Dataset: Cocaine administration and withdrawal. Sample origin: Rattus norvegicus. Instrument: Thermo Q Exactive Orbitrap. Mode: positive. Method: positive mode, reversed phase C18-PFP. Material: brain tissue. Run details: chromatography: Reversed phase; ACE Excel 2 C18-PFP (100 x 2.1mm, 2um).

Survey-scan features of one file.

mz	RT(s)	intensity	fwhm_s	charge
826.7	253	3.0e4	2	-
950.3	254	1.2e5	3	-
731.6	254	9.6e4	2	1
954.2	254	8.1e4	3	-
968.4	254	5.8e4	2	-
495.4	254	5.6e4	2	-
482.5	254	5.5e4	2	1
859.2	254	5.3e4	3	1
476.6	254	4.9e4	2	1
936.3	254	4.7e4	5	-
961.8	254	4.3e4	4	-
489.4	254	3.4e4	2	1
848.5	254	3.1e4	2	-
724.9	254	3.1e4	3	-
846.0	254	5.3e4	3	-
949.9	254	4.0e4	4	-
840.4	254	3.6e4	3	-
510.2	255	5.2e4	2	-
502.7	255	8.2e4	2	1
497.0	255	6.9e4	2	1
753.5	255	6.1e4	2	-
491.3	255	3.6e4	2	1
390.2	256	3.0e4	4	-
830.2	256	3.1e4	2	-
916.8	256	1.1e5	4	1
517.5	256	9.4e4	2	1
983.1	256	6.3e4	3	-
775.6	256	5.7e4	2	-
505.9	256	5.1e4	2	-
524.9	256	5.1e4	2	-
776.1	256	4.3e4	3	-
97.9	256	3.7e4	7	-
930.5	256	3.5e4	4	-
891.2	256	3.4e4	7	-
767.2	256	3.2e4	3	-
984.3	257	8.7e4	3	1
95.5	257	8.6e4	2	-
917.0	257	8.5e4	4	1
987.7	257	8.5e4	3	1
975.0	257	8.0e4	3	1
995.6	257	5.5e4	4	-
997.6	257	3.9e4	3	-
972.9	257	1.4e5	3	1
178.0	257	9.2e4	2	-
992.8	257	8.3e4	3	1
983.8	257	6.8e4	3	-
307.2	258	1.1e5	2	1
986.0	258	7.5e4	4	-
539.5	258	6.2e4	3	-
994.2	258	5.1e4	3	1
520.7	258	4.9e4	2	-
117.2	258	4.4e4	15	-
324.0	258	3.8e4	3	1
532.1	258	8.3e4	2	1
526.5	258	5.6e4	3	1
996.6	258	5.4e4	3	-
797.5	258	3.0e4	2	-
960.8	259	3.9e4	2	1
546.8	259	8.9e4	2	1
541.2	259	7.8e4	1	-
554.2	259	6.3e4	2	1
535.4	259	6.2e4	2	-
89.3	259	3.6e4	3	-
380.3	260	4.3e4	2	-
851.3	260	3.6e4	3	-
561.5	260	6.6e4	2	-
555.8	260	6.1e4	2	1
568.8	261	6.7e4	3	-
562.5	261	6.1e4	2	-
953.8	261	4.7e4	2	-
944.1	261	4.6e4	5	-
550.0	261	3.1e4	3	-
971.0	261	3.2e4	2	-
576.1	261	8.4e4	2	1
583.6	261	5.0e4	2	-
570.4	261	4.9e4	2	1
932.6	261	4.5e4	3	1
564.7	261	3.9e4	2	-
938.5	261	3.2e4	3	-
863.8	261	3.2e4	4	-
231.0	262	5.9e4	2	-
865.6	262	5.2e4	4	1
214.2	262	4.0e4	3	-
242.1	262	8.9e4	2	-
597.2	262	6.7e4	2	-
592.1	262	4.6e4	4	-
579.8	262	3.0e4	3	-
585.4	263	6.2e4	2	-
452.3	263	4.9e4	3	-
454.4	263	4.2e4	7	-
579.3	263	3.1e4	2	-
929.6	263	8.6e4	3	-
943.7	263	7.5e4	3	-
984.5	263	7.1e4	5	1
933.8	263	5.4e4	3	-
990.1	263	5.3e4	3	-
934.4	263	4.7e4	3	1
330.1	263	4.5e4	3	-
994.5	263	4.5e4	4	-
316.2	263	4.2e4	4	-
924.0	263	3.8e4	2	1
933.0	263	3.3e4	4	-
867.1	263	3.3e4	3	1
936.7	263	3.3e4	3	-
885.7	263	3.2e4	4	1
971.4	263	3.1e4	2	1
347.2	263	3.1e4	3	-
862.5	263	3.1e4	3	1
988.1	264	1.4e5	3	-
916.4	264	1.4e5	2	1
929.0	264	1.1e5	3	1
930.5	264	9.9e4	3	1
927.2	264	8.0e4	3	1
995.4	264	6.9e4	2	1
463.0	264	6.8e4	2	1
938.2	264	6.1e4	5	-
605.5	264	5.8e4	3	-
855.0	264	5.1e4	1	-
612.8	264	5.1e4	2	-
968.6	264	4.8e4	3	-
998.4	264	4.5e4	6	-
987.2	264	4.4e4	4	-
952.1	264	4.3e4	3	1
599.8	264	4.3e4	3	-
958.1	264	3.6e4	2	-
993.6	264	3.5e4	6	-
890.8	264	3.5e4	3	-
941.2	264	3.3e4	3	-
950.4	264	3.2e4	3	-
999.7	264	3.2e4	3	-
948.1	264	3.1e4	4	1
459.0	264	3.1e4	4	1
928.0	264	6.1e4	3	-
936.3	264	4.4e4	5	-
464.3	264	4.3e4	2	-
594.2	264	3.9e4	3	-
737.3	264	3.4e4	4	-
625.9	265	1.2e5	2	-
614.5	265	3.7e4	2	-
456.7	265	3.5e4	2	-
608.7	265	3.1e4	2	-
832.2	265	3.0e4	2	-
474.1	265	9.3e4	3	-
997.4	265	5.2e4	5	-
475.3	265	5.2e4	3	-
486.3	265	6.4e4	2	-
991.4	265	5.3e4	6	-
999.4	265	4.4e4	7	-
480.9	265	3.9e4	2	-
992.8	265	3.8e4	7	-
230.2	265	3.2e4	3	-
640.7	266	1.2e5	2	-
485.1	266	1.1e5	2	-
976.3	266	1.1e5	3	-
195.1	266	8.4e4	49	-
978.9	266	6.5e4	2	-
985.9	266	4.4e4	4	-
629.1	266	3.7e4	3	-
470.2	266	3.2e4	2	-
980.9	266	3.1e4	4	-
984.0	266	1.2e5	2	-
655.5	266	1.2e5	3	-
977.4	266	1.1e5	2	-
992.3	266	6.5e4	4	-
989.3	266	6.1e4	6	-
487.4	266	4.2e4	2	-
479.1	266	3.1e4	3	-
496.1	267	1.3e5	2	1
988.9	267	6.6e4	6	-
643.9	267	5.8e4	2	-
649.9	267	3.8e4	3	1
656.8	267	3.6e4	2	-
506.9	267	1.2e5	2	1
670.2	267	6.0e4	2	-
502.8	267	5.3e4	2	-
491.5	267	4.8e4	2	-
290.2	267	4.4e4	2	-
493.5	267	3.8e4	3	-
492.5	267	3.4e4	3	-
490.0	267	3.6e4	2	-
664.0	267	3.5e4	2	1
214.2	267	3.3e4	5	-
973.7	267	3.1e4	6	1
981.5	267	3.1e4	2	-
503.6	267	3.0e4	2	-
519.4	268	5.2e4	2	-
953.7	268	4.8e4	2	1
940.4	268	4.6e4	4	1
851.8	268	4.5e4	3	-
504.9	268	4.0e4	2	-
877.2	268	3.9e4	2	-
841.6	268	3.9e4	3	-
236.0	268	3.5e4	3	-
518.0	268	9.6e4	2	1
933.0	268	8.9e4	3	-
775.8	268	8.3e4	2	-
951.7	268	6.8e4	2	1
684.9	268	6.7e4	2	-
946.7	268	5.6e4	2	-
811.5	268	5.4e4	3	1
878.4	268	5.0e4	3	1
886.5	268	4.9e4	3	-
788.9	268	4.6e4	3	-
943.6	268	4.0e4	2	-
707.9	268	3.5e4	3	-
809.1	269	1.3e5	2	1
865.8	269	1.2e5	3	1
803.4	269	9.8e4	3	-
818.6	269	9.4e4	2	-
871.4	269	8.5e4	2	1
805.5	269	8.4e4	3	-
886.1	269	7.3e4	2	-
938.5	269	7.2e4	3	-
883.9	269	6.2e4	3	1
944.1	269	5.9e4	3	-
500.8	269	5.5e4	3	-
816.4	269	4.7e4	2	-
851.1	269	4.4e4	3	-
933.4	269	4.3e4	3	-
823.9	269	4.2e4	3	-
893.3	269	4.2e4	2	-
777.1	269	4.1e4	2	-
857.3	269	4.1e4	3	-
787.9	269	3.7e4	5	-
791.0	269	3.7e4	3	-
931.9	269	3.2e4	3	-
513.5	269	3.0e4	3	-
930.2	269	3.0e4	2	-
465.6	269	1.2e5	2	-
810.9	269	1.1e5	2	1
529.1	269	1.0e5	2	-
247.2	269	1.0e5	2	-
255.2	269	6.5e4	3	-
524.8	269	6.4e4	2	-
806.1	269	6.2e4	2	1
783.4	269	6.1e4	2	-
813.2	269	5.6e4	3	1
791.7	269	5.4e4	3	-
520.2	269	5.3e4	2	-
870.7	269	4.7e4	4	-
516.4	269	4.5e4	1	-
723.1	269	4.3e4	2	-
873.3	269	4.2e4	4	-
470.9	269	4.0e4	2	-
284.0	269	4.0e4	2	-
717.2	269	3.9e4	1	1
820.6	269	3.8e4	2	-
914.4	269	3.3e4	2	-
859.5	269	3.3e4	3	-
900.4	269	3.2e4	3	1
864.9	269	3.2e4	2	-
876.9	269	3.0e4	4	-
699.3	269	7.1e4	2	-
449.7	269	6.5e4	1	-
805.1	269	6.2e4	4	-
720.4	269	5.6e4	2	1
511.8	269	4.6e4	3	-
815.5	269	4.3e4	3	-
389.4	269	4.3e4	3	1
852.8	269	3.8e4	5	-
891.7	269	3.4e4	3	-
710.4	269	3.3e4	2	-
713.9	270	1.0e5	2	-
702.6	270	7.0e4	3	-
839.0	270	6.7e4	2	1
535.8	270	5.0e4	3	-
231.2	270	5.0e4	2	-
134.2	270	4.9e4	2	-
433.3	270	4.7e4	2	1
887.1	270	4.6e4	3	-
527.2	270	4.2e4	2	-
530.5	270	3.9e4	3	-
309.1	270	3.8e4	2	-
432.3	270	3.4e4	2	-
935.8	270	3.1e4	4	-
208.1	270	1.3e5	3	-
536.6	270	4.1e4	3	-
543.0	270	3.9e4	3	-
830.6	270	3.6e4	2	-
538.5	270	3.3e4	4	-
547.3	271	6.0e4	2	-
537.9	271	5.2e4	3	-
728.5	271	5.0e4	2	-
322.1	271	3.6e4	3	-
546.3	271	3.4e4	3	-
533.8	271	3.1e4	3	-
549.2	271	5.9e4	2	-
545.1	271	3.9e4	2	-
542.4	271	3.8e4	3	-
743.4	272	5.7e4	2	-
557.8	272	5.7e4	2	-
330.2	272	5.5e4	3	-
315.2	272	4.7e4	2	-
558.8	272	4.3e4	2	-
248.1	272	3.9e4	2	-
331.0	272	9.7e4	2	-
314.2	272	7.5e4	2	-
568.8	272	7.3e4	2	-
332.0	272	5.6e4	2	-
268.3	272	4.4e4	3	-
757.9	272	4.4e4	2	-
564.5	272	4.4e4	3	1
256.0	273	1.3e5	3	-
575.5	273	5.7e4	3	-
239.1	273	5.3e4	6	-
571.0	273	4.6e4	3	-
567.0	273	3.9e4	2	1
895.5	273	6.8e4	2	1
586.5	273	6.3e4	3	-
772.6	273	3.4e4	3	1
261.2	273	3.3e4	9	-
595.2	274	1.1e5	2	1
578.2	274	5.0e4	2	-
590.8	274	4.7e4	3	-
479.7	274	4.4e4	3	-
591.6	274	4.4e4	4	1
582.2	274	4.3e4	3	-
904.4	274	4.1e4	3	1
911.3	274	4.0e4	3	-
787.4	274	3.7e4	3	-
580.3	274	3.5e4	3	1
915.2	274	3.2e4	3	-
579.4	274	3.1e4	3	-
844.6	274	3.1e4	4	-
889.5	274	1.1e5	2	1
821.9	274	9.1e4	2	1
834.9	274	6.7e4	2	-
908.2	274	4.3e4	2	-
907.3	274	3.8e4	4	-
606.1	274	1.3e5	2	-
827.5	274	9.9e4	3	-
833.2	274	7.4e4	3	-
408.3	274	7.1e4	2	1
488.5	274	6.4e4	2	-
902.4	274	5.6e4	3	1
842.5	274	5.0e4	2	-
489.7	274	4.8e4	3	1
601.9	274	4.8e4	3	-
597.4	274	4.6e4	3	1
588.9	274	3.3e4	2	1
497.3	275	1.1e5	2	1
613.5	275	4.4e4	3	-
211.1	275	3.7e4	6	-
816.8	275	3.7e4	2	-
489.2	275	3.3e4	4	-
801.9	275	3.1e4	3	-
624.0	275	5.2e4	2	-
604.3	275	4.9e4	2	1
831.7	275	4.3e4	2	1
608.5	275	3.8e4	2	1
506.2	276	9.4e4	3	-
507.2	276	5.4e4	3	-
629.3	276	4.7e4	2	-
174.2	276	4.6e4	32	-
389.3	276	3.1e4	3	-
208.0	276	1.2e5	2	-
191.1	276	7.0e4	2	-
317.2	276	6.1e4	3	-
268.9	276	5.4e4	5	-
634.9	276	5.0e4	3	-
339.3	276	3.9e4	3	-
501.2	276	3.6e4	3	-
508.1	276	3.5e4	3	-
517.5	276	3.4e4	4	-
177.1	277	1.1e5	2	1
639.0	277	7.8e4	2	1
515.0	277	6.1e4	4	-
316.2	277	4.8e4	2	-
162.1	277	4.2e4	29	-
241.1	277	3.6e4	3	-
315.3	277	3.6e4	3	-
512.7	277	3.3e4	3	-
650.2	277	1.3e5	2	-
524.7	277	9.2e4	2	-
523.8	277	8.9e4	2	-
641.5	277	5.7e4	3	1
520.2	277	5.4e4	3	-
525.5	277	5.3e4	3	-
646.2	277	4.6e4	2	-
522.1	277	3.2e4	2	1
245.1	277	3.1e4	4	-
516.8	277	3.1e4	1	-
394.3	277	3.0e4	3	-
532.5	278	1.2e5	3	-
661.1	278	8.4e4	2	1
656.9	278	5.1e4	2	-
652.4	278	4.9e4	3	1
529.1	278	3.5e4	3	-
520.7	278	3.3e4	4	-
522.4	278	3.0e4	5	-
541.5	278	1.4e5	3	-
542.4	278	9.8e4	3	1
672.1	278	7.8e4	2	1
538.0	278	7.0e4	3	1
663.7	278	5.1e4	1	1
527.5	278	4.8e4	2	-
667.6	278	4.1e4	2	-
535.9	278	3.9e4	2	-
394.5	278	3.5e4	3	-
531.0	278	3.4e4	4	-
